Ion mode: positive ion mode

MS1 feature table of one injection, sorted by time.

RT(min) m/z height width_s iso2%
7.09 169.980 1.6e1 5 -
7.11 100.511 1.8e1 24 -
7.12 154.993 1.6e1 9 -
7.13 158.005 2.0e1 6 -
7.14 302.083 2.0e1 3 -
7.15 167.146 2.3e1 3 -
7.15 487.350 1.9e1 3 -
7.15 424.159 1.4e1 5 -
7.15 706.375 1.4e1 2 -
7.16 257.196 5.0e1 3 -
7.16 213.154 4.7e1 3 -
7.16 307.092 4.6e1 4 -
7.16 505.365 4.6e1 3 -
7.16 603.436 3.1e1 2 -
7.16 135.120 1.8e1 4 -
7.16 159.968 1.2e1 7 -
7.16 595.298 1.2e1 3 -
7.16 147.126 1.0e1 3 -
7.17 374.299 4.5e1 3 -
7.17 346.265 4.2e1 4 -
7.17 177.134 3.2e1 3 -
7.17 159.122 2.8e1 4 -
7.17 196.152 2.6e1 4 -
7.17 692.374 2.3e1 3 -
7.17 133.106 1.7e1 3 -
7.19 557.167 3.3e1 4 -
7.19 558.180 1.1e1 6 -
7.20 130.011 1.3e1 5 -
7.21 199.996 1.0e1 4 -
7.22 112.966 1.5e1 3 -
7.24 114.976 1.4e1 7 -
7.25 156.985 1.8e1 3 -
7.25 102.020 1.6e1 7 -
7.25 172.001 1.3e1 8 -
7.25 301.076 1.0e1 4 -
7.26 112.963 1.3e1 8 -
7.26 258.895 1.1e1 2 -
7.26 111.522 1.2e1 8 -
7.27 158.008 3.1e1 10 -
7.27 111.983 2.3e1 6 -
7.28 115.968 1.9e1 10 -
7.29 145.935 1.4e1 3 -
7.30 331.090 1.8e1 5 -
7.30 117.963 1.2e1 8 -
7.31 113.015 1.0e1 3 -
7.33 172.005 1.2e1 4 -
7.34 139.028 1.0e1 5 -
7.35 143.963 1.1e1 8 -
7.37 100.511 1.6e1 22 -
7.37 171.998 1.6e1 12 -
7.38 226.187 2.6e1 4 -
7.38 158.004 2.4e1 3 -
7.38 112.958 1.5e1 10 -
7.40 126.963 1.3e1 3 -
7.41 111.985 3.1e1 5 -
7.41 139.993 1.4e1 8 -
7.41 231.051 1.0e1 4 -
7.42 114.973 1.2e1 13 -
7.42 145.933 1.1e1 5 -
7.44 115.969 2.0e1 6 -
7.45 117.944 1.2e1 4 -
7.46 110.021 2.9e1 28 -
7.46 184.992 1.5e1 5 -
7.48 102.017 1.5e1 3 -
7.50 115.967 1.9e1 5 -
7.51 294.137 9.2e0 4 -
7.52 186.964 5.1e1 10 -
7.52 147.120 3.9e1 4 -
7.53 323.085 4.8e1 4 -
7.53 141.961 2.6e1 5 -
7.53 158.009 2.3e1 8 -
7.54 141.965 4.1e1 36 -
7.54 154.995 1.8e1 8 -
7.54 145.938 1.4e1 4 -
7.54 159.969 1.3e1 4 -
7.55 130.010 1.1e1 9 -
7.56 612.293 1.5e1 4 -
7.56 525.143 1.4e1 3 -
7.56 140.999 9.4e0 7 -
7.57 557.184 1.1e1 5 -
7.58 721.413 1.6e1 4 -
7.59 683.472 4.2e1 3 -
7.59 133.104 3.2e1 5 -
7.59 259.212 2.1e1 4 -
7.59 253.082 2.0e1 6 -
7.59 121.102 9.6e0 5 -
7.59 362.294 5.1e1 4 -
7.59 267.074 4.6e1 3 -
7.59 135.119 3.8e1 3 -
7.59 171.107 2.5e1 4 -
7.59 313.242 2.4e1 3 -
7.59 179.149 2.4e1 4 -
7.59 1100.571 2.1e1 4 -
7.59 167.147 2.0e1 4 -
7.59 150.136 1.5e1 4 -
7.59 305.099 1.0e1 3 -
7.60 159.123 4.5e1 5 -
7.60 712.421 4.1e1 4 -
7.60 389.171 3.1e1 4 -
7.60 426.175 2.4e1 4 -
7.60 607.456 2.1e1 2 -
7.60 151.117 1.7e1 4 -
7.60 107.090 1.1e1 5 -
7.60 169.981 1.0e1 3 -
7.61 165.134 2.2e1 3 -
7.61 612.303 1.6e1 3 -
7.61 593.274 1.3e1 3 -
7.62 481.322 4.6e1 3 -
7.62 301.260 3.0e1 4 -
7.63 324.089 1.0e1 2 -
7.64 111.987 2.1e1 5 -
7.64 158.006 2.9e1 7 -
7.65 269.183 1.9e1 4 -
7.66 159.971 1.2e1 6 -
7.67 139.988 1.6e1 5 -
7.69 480.243 2.3e1 3 -
7.69 309.107 2.1e1 2 -
7.70 162.142 4.3e1 4 -
7.70 135.124 1.9e1 5 -
7.70 121.102 1.8e1 4 -
7.70 167.148 1.6e1 3 -
7.70 453.283 3.8e1 5 -
7.70 280.105 3.5e1 5 -
7.70 137.137 3.2e1 3 -
7.70 119.087 3.1e1 4 -
7.70 237.152 2.2e1 4 -
7.70 487.246 2.1e1 3 -
7.70 536.158 1.9e1 3 -
7.70 115.076 9.1e0 5 -
7.71 105.074 1.8e1 3 -
7.71 123.085 1.1e1 5 -
7.72 171.999 1.2e1 12 -
7.74 111.988 2.1e1 8 -
7.74 111.522 1.3e1 6 -
7.75 112.020 4.2e1 6 -
7.75 112.963 1.5e1 4 -
7.77 154.994 2.2e1 10 -
7.77 100.509 1.4e1 11 -
7.78 145.935 1.1e1 8 -
7.79 158.005 2.2e1 3 -
7.83 159.967 1.0e1 7 -
7.86 113.016 1.1e1 4 -
7.86 158.009 2.3e1 5 -
7.87 141.964 4.2e1 13 -
7.89 102.016 1.4e1 16 -
7.90 169.980 1.8e1 10 -
7.91 130.013 1.6e1 23 -
7.91 139.992 1.5e1 9 -
7.94 112.018 4.4e1 42 -
7.94 680.281 2.8e1 3 -
7.94 640.250 2.3e1 6 -
7.94 603.360 1.5e1 5 -
7.94 112.957 1.0e1 5 -
7.95 283.249 4.2e1 5 -
7.95 607.320 3.9e1 6 -
7.95 641.246 1.6e1 5 -
7.95 258.232 1.3e1 4 -
7.96 141.962 2.9e1 4 -
7.96 513.300 2.8e1 4 -
7.96 485.288 1.5e1 5 -
7.96 143.966 1.5e1 19 -
7.96 114.973 1.2e1 14 -
7.96 312.119 1.1e1 4 -
7.97 569.329 1.8e1 4 -
7.97 156.974 1.5e1 5 -
7.97 514.286 1.2e1 4 -
7.98 299.241 3.0e1 5 -
7.98 139.993 2.2e1 13 -
7.98 636.233 1.8e1 5 -
7.99 141.965 3.7e1 9 -
7.99 112.963 1.5e1 6 -
7.99 182.984 1.3e1 5 -
8.01 159.971 2.3e1 5 -
8.01 158.005 2.1e1 8 -
8.01 241.893 1.4e1 6 -
8.02 169.983 1.8e1 11 -
8.02 113.017 9.1e0 7 -
8.03 184.990 1.3e1 4 -
8.04 156.970 1.4e1 2 -
8.04 117.966 1.3e1 2 -
8.07 557.161 1.0e1 5 -
8.08 145.934 1.6e1 7 -
8.08 154.996 1.4e1 9 -
8.08 236.946 1.2e1 5 -
8.09 159.974 2.0e1 6 -
8.10 141.962 3.7e1 5 -
8.10 115.969 2.7e1 21 -
8.11 112.960 1.7e1 5 -
8.13 143.965 1.4e1 8 -
8.13 113.017 1.1e1 12 -
8.14 102.019 1.4e1 3 -
8.15 156.975 1.6e1 3 -
8.16 149.028 1.3e1 4 -
8.17 171.999 1.7e1 3 -
8.17 258.889 1.1e1 8 -
8.18 130.014 1.5e1 10 -
8.20 169.985 1.8e1 7 -
8.23 141.966 4.4e1 10 -
8.23 158.010 2.3e1 9 -
8.27 258.887 1.3e1 7 -
8.28 143.964 1.3e1 8 -
8.29 117.939 1.1e1 2 -
8.30 228.203 4.7e1 8 -
8.30 169.980 2.0e1 7 -
8.30 172.000 1.8e1 5 -
8.30 111.523 1.8e1 18 -
8.30 139.026 9.1e0 3 -
8.30 159.970 1.4e1 5 -
8.32 111.986 2.9e1 12 -
8.32 139.989 2.3e1 4 -
8.33 114.973 1.5e1 3 -
8.35 154.990 1.7e1 6 -
8.35 228.199 4.1e1 5 -
8.35 154.997 1.9e1 7 -
8.35 112.959 1.9e1 5 -
8.36 158.005 2.2e1 8 -
8.37 158.163 1.2e1 6 -
8.38 186.963 5.1e1 11 -
8.39 112.519 1.2e1 11 -
8.41 115.969 2.3e1 19 -
8.41 139.994 1.9e1 8 -
8.41 182.979 1.7e1 4 -
8.41 241.888 1.6e1 4 -
8.41 156.969 1.2e1 4 -
8.46 141.963 4.0e1 11 -
8.46 241.893 1.2e1 3 -
8.48 497.321 1.0e1 3 -
8.51 115.966 1.9e1 8 -
8.52 114.977 1.2e1 4 -
8.55 169.983 1.7e1 9 -
8.56 145.934 1.3e1 4 -
8.57 141.963 4.5e1 10 -
8.57 139.992 2.1e1 2 -
8.57 154.993 1.7e1 7 -
8.57 143.966 1.5e1 9 -
8.59 387.194 1.3e1 5 -
8.62 140.959 1.0e1 2 -
8.63 387.188 1.1e1 4 -
8.64 113.019 1.0e1 11 -
8.64 109.522 9.1e0 3 -
8.65 258.894 1.4e1 9 -
8.66 265.112 1.9e1 5 -
8.68 112.520 1.1e1 3 -
8.68 172.003 1.6e1 9 -
8.70 141.966 3.9e1 5 -
8.70 139.993 2.5e1 6 -
8.70 130.016 1.3e1 9 -
8.74 154.992 2.1e1 7 -
8.74 169.988 1.9e1 6 -
8.74 112.963 1.4e1 4 -
8.75 128.957 5.0e1 7 -
8.75 111.990 2.2e1 4 -
8.78 141.963 3.6e1 7 -
8.78 141.000 9.5e0 9 -
8.79 102.015 1.0e1 3 -
8.82 158.008 2.6e1 34 -
8.82 113.016 1.1e1 4 -
8.83 111.988 2.5e1 7 -
8.84 114.976 1.0e1 4 -
8.85 241.889 1.3e1 9 -
8.86 115.965 2.4e1 4 -
8.86 159.972 1.0e1 4 -
8.90 275.205 3.1e1 5 -
8.91 156.971 1.5e1 3 -
8.92 115.968 2.0e1 24 -
8.92 114.971 1.4e1 9 -
8.93 141.964 4.4e1 14 -
8.93 130.011 1.4e1 7 -
8.95 111.522 1.8e1 4 -
8.95 184.989 1.7e1 8 -
8.95 172.000 1.7e1 3 -
8.96 143.964 1.4e1 6 -
8.98 141.005 1.0e1 4 -
9.01 112.520 1.3e1 6 -
9.01 297.249 1.4e1 5 -
9.01 241.889 1.0e1 5 -
9.02 159.970 1.6e1 15 -
9.02 100.509 1.3e1 4 -
9.02 145.938 1.1e1 3 -
9.03 279.238 1.5e1 6 -
9.04 186.965 4.7e1 10 -
9.04 156.974 1.3e1 3 -
9.06 258.900 9.5e0 6 -
9.07 143.968 1.3e1 5 -
9.07 112.017 4.5e1 5 -
9.10 410.167 2.4e1 2 -
9.10 321.052 1.5e1 6 -
9.10 184.996 1.4e1 5 -
9.11 405.214 4.0e1 6 -
9.11 129.055 1.2e1 5 -
9.12 425.145 3.9e1 6 -
9.12 795.355 3.1e1 4 -
9.12 826.273 1.0e1 5 -
9.13 369.174 3.8e1 3 -
9.13 281.108 3.7e1 2 -
9.13 488.267 2.5e1 5 -
9.13 489.113 2.2e1 4 -
9.14 440.100 1.3e1 4 -
9.15 117.962 1.1e1 3 -
9.18 113.015 1.4e1 5 -
9.18 111.987 2.2e1 4 -
9.18 288.291 1.5e1 4 -
9.18 130.014 1.1e1 3 -
9.21 114.976 1.0e1 5 -
9.22 169.982 1.7e1 8 -
9.23 154.996 2.2e1 4 -
9.23 186.963 5.0e1 22 -
9.27 158.010 2.5e1 10 -
9.28 432.241 1.4e1 3 -
9.28 114.971 1.0e1 5 -
9.31 258.895 1.2e1 6 -
9.31 113.018 9.1e0 9 -
9.33 114.973 1.0e1 7 -
9.35 115.970 1.9e1 18 -
9.36 186.961 4.7e1 5 -
9.36 111.987 2.8e1 4 -
9.37 154.988 1.9e1 5 -
9.38 159.968 1.4e1 3 -
9.40 139.991 2.2e1 12 -
9.40 130.008 1.0e1 6 -
9.42 112.961 1.7e1 16 -
9.43 158.008 2.5e1 13 -
9.43 241.890 1.3e1 6 -
9.43 258.899 1.3e1 6 -
9.44 140.999 9.3e0 6 -
9.45 111.986 2.6e1 8 -
9.45 111.523 2.0e1 10 -
9.45 128.957 4.3e1 6 -
9.48 143.966 1.7e1 12 -
9.48 156.974 1.5e1 5 -
9.49 141.964 4.0e1 21 -
9.50 128.953 3.6e1 4 -
9.50 114.974 9.8e0 6 -
9.51 139.992 2.3e1 10 -
9.51 159.972 1.4e1 9 -
9.51 113.018 1.0e1 13 -
9.59 258.894 1.5e1 4 -
9.64 159.968 1.3e1 4 -
9.65 128.954 3.9e1 12 -
9.65 117.965 9.1e0 12 -
9.67 241.896 1.7e1 8 -
9.67 130.013 1.3e1 5 -
9.67 194.118 1.1e1 4 -
9.68 159.975 1.6e1 6 -
9.68 113.014 1.0e1 8 -
9.71 184.992 1.9e1 4 -
9.71 112.520 1.2e1 12 -
9.72 130.010 1.6e1 3 -
9.72 154.995 1.5e1 3 -
9.72 165.987 1.1e1 4 -
9.72 141.004 9.5e0 4 -
9.72 101.073 9.1e0 6 -
9.74 141.965 4.2e1 17 -
9.74 149.960 1.0e1 3 -
9.77 111.983 2.1e1 4 -
9.77 144.986 1.2e1 3 -
9.78 139.994 2.4e1 10 -
9.78 182.990 1.6e1 4 -
9.78 145.934 1.4e1 4 -
9.78 184.987 1.3e1 4 -
9.78 156.998 1.0e1 4 -
9.81 186.963 4.8e1 25 -
9.81 139.990 2.8e1 21 -
9.82 112.966 1.3e1 6 -
9.82 172.001 1.1e1 6 -
9.83 141.963 4.6e1 17 -
9.84 128.957 4.6e1 10 -
9.84 184.996 1.3e1 4 -
9.86 143.966 1.8e1 6 -
9.86 130.012 1.2e1 17 -
9.88 111.987 1.8e1 10 -
9.91 117.966 1.2e1 4 -
9.93 112.956 1.1e1 3 -
9.94 158.011 1.9e1 4 -
9.95 101.072 9.1e0 5 -
9.95 112.523 9.1e0 6 -
9.98 128.956 4.4e1 44 -
10.00 113.018 1.3e1 10 -
10.03 169.982 1.7e1 7 -
10.03 112.965 1.4e1 6 -
10.05 101.073 9.7e0 4 -
10.06 184.987 2.3e1 6 -
10.06 114.973 1.0e1 8 -
10.07 139.992 3.0e1 19 -
10.08 111.984 1.7e1 5 -
10.09 460.274 4.3e1 5 -
10.09 143.965 1.5e1 6 -
10.10 446.256 2.8e1 3 -
10.10 154.997 1.5e1 7 -
10.11 241.891 1.6e1 7 -
10.11 447.266 1.1e1 5 -
10.12 158.008 1.8e1 5 -
10.12 140.997 1.1e1 5 -
10.13 115.964 1.5e1 3 -
10.15 156.975 1.7e1 6 -
10.15 117.964 1.1e1 4 -
10.16 158.007 2.6e1 16 -
10.16 130.008 1.2e1 5 -
10.17 110.020 3.4e1 58 -
10.18 141.962 3.8e1 16 -
